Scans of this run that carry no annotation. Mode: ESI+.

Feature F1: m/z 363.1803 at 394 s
strong (>30%): 363.179 345.170 299.164 81.070
medium (5-30%): 345.133 327.159 317.175 303.159 285.149 281.153 271.167 257.154 183.117 171.117

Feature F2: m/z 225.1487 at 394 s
strong (>30%): 207.138 121.101
medium (5-30%): 225.149 179.143 161.133 149.096
weak (<5%): 123.081

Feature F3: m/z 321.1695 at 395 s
strong (>30%): 321.169 303.159 257.154
medium (5-30%): 285.148 275.164 261.148 243.138 215.143 187.112 173.132 171.117 159.117 157.101 145.101

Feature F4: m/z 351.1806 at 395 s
strong (>30%): 351.180 333.170 315.158 305.174 305.138 287.164 269.153 259.169 231.138
medium (5-30%): 273.148 185.133 175.112 145.102 119.086

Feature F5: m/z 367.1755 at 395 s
strong (>30%): 367.178 349.165 331.153 321.170 303.159 289.143 285.148 257.154 243.138 229.122 183.117 159.117 133.101 119.086

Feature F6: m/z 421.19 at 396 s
strong (>30%): 403.172 385.208 385.160 375.180 357.170 343.155 339.197 339.159 311.164 297.148 177.091 133.101 107.086 95.049

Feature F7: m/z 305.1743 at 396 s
strong (>30%): 305.174 287.164 245.153 227.143
medium (5-30%): 287.128 269.154 259.169 241.158 203.107 185.133 171.117 159.117 157.101 145.101

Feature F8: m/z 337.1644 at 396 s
strong (>30%): 337.163 319.154 301.143 291.159 273.149 245.154 231.138
medium (5-30%): 259.133 255.138 173.096 171.117 159.117 157.102 107.086

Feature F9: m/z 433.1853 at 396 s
strong (>30%): 433.182
medium (5-30%): 415.222 415.166 387.181 369.168 173.096 171.117 161.096 159.080 133.101 121.101 119.086 107.085 95.049

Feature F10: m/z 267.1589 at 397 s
strong (>30%): 249.149 209.118 207.138 191.107 189.128 173.096 111.044 109.101 93.070
medium (5-30%): 267.157 181.122 161.133 145.101 121.101

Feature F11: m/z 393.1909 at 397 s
strong (>30%): 393.190 375.181 357.169 329.174
medium (5-30%): 375.142 347.186 329.138 315.159 311.164 283.169 269.154 183.117 171.117 121.101

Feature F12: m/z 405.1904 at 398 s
strong (>30%): 405.190 387.180
medium (5-30%): 369.167 359.188 341.175 327.159 313.179 299.162 295.169 199.112 135.081 133.101 119.086 107.086

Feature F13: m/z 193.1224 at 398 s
strong (>30%): 175.112 133.101 119.086 105.070
medium (5-30%): 193.122 157.101 147.117 147.081 131.086 129.070 93.070 91.054
weak (<5%): 107.086 79.054

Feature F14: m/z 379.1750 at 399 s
strong (>30%): 379.174 361.164 315.159
medium (5-30%): 361.203 343.191 343.154 333.170 297.148 287.164 269.154 255.138 171.117 135.080 107.086

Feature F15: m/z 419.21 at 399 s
strong (>30%): 401.199 401.149 383.186 365.175 355.193 355.159 337.180 327.159 295.169 199.112 159.117 145.101 119.086 93.070

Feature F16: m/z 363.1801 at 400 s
strong (>30%): 363.179 345.170
medium (5-30%): 327.159 317.175 299.164 285.148 281.154 271.169 257.154 183.117 171.117 157.101 145.101 119.085

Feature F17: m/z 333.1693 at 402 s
strong (>30%): 333.169 315.158 287.164 269.153
medium (5-30%): 315.195 297.148 259.133 241.159 171.117 159.117 157.101 145.102 119.086 107.086

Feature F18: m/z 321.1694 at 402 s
strong (>30%): 321.168 303.159
medium (5-30%): 303.122 285.148 275.164 261.148 257.154 243.138 215.143 173.133 171.117 159.117 157.102 145.101

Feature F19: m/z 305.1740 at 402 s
strong (>30%): 305.174 287.164 259.169
medium (5-30%): 287.128 269.153 259.133 245.153 241.159 185.133 171.117 159.117 157.101 151.075 109.065

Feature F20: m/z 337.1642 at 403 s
strong (>30%): 337.163 319.153 301.143 291.159 273.149 245.154
medium (5-30%): 259.133 255.138 231.138 213.128 161.133 145.102 133.101 119.086

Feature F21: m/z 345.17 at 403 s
strong (>30%): 345.168
medium (5-30%): 327.159 299.164 281.153
weak (<5%): 327.196 285.148 271.169 253.160 211.112 171.117 157.101 145.101 119.086 107.086

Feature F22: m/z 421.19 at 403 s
strong (>30%): 403.169 385.207 385.158 357.169 339.191 339.161 311.164 297.148 159.117 145.102 133.101 119.086 109.065 95.086

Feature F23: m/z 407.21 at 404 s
strong (>30%): 407.208 389.202 389.153 371.187 343.191 119.086 93.070
medium (5-30%): 389.273 343.154 325.180 315.159 283.169 109.065 95.086

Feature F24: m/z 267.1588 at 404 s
strong (>30%): 249.149 209.117 207.138 191.107 189.128 173.096 111.044 109.101 93.070
medium (5-30%): 267.158 181.122 145.101 121.101 109.065

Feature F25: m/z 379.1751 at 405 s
strong (>30%): 379.173 361.164 343.154 333.170 315.159 297.148 287.163 269.153
medium (5-30%): 173.096 171.117 159.117 157.102 107.086 93.070

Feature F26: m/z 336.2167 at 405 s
strong (>30%): 336.218 318.207 290.211
medium (5-30%): 319.155 318.175 301.143 300.196 272.200 262.217 142.123 124.112 119.086 107.086 105.070

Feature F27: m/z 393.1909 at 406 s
strong (>30%): 393.196 375.181 329.175 131.086 105.070 79.054
medium (5-30%): 357.170 347.185 311.164 283.169 107.086 95.049 93.070 91.054

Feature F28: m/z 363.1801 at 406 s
strong (>30%): 363.179 345.170 317.175 299.164
medium (5-30%): 327.159 303.158 281.153 271.169 257.154 197.133 159.117 157.101 145.102 107.085

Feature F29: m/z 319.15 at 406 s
strong (>30%): 319.152
medium (5-30%): 301.180 301.143 273.149 259.132 255.139 245.154 227.144 213.127 185.133 173.133 171.117 157.101 145.101

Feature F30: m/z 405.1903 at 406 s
strong (>30%): 405.190
medium (5-30%): 387.226 387.180 369.170 359.186 341.175 327.159 323.164 171.117 157.101 145.101 107.085 105.070 95.086

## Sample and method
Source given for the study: environmental samples
Instrument: Q Exactive
Study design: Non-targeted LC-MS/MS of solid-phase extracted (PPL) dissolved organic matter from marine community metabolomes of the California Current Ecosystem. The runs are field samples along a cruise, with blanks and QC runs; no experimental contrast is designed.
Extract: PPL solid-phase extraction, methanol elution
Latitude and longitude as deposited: 34.85 N, 121.47 W
Material: seawater dissolved organic matter
Method: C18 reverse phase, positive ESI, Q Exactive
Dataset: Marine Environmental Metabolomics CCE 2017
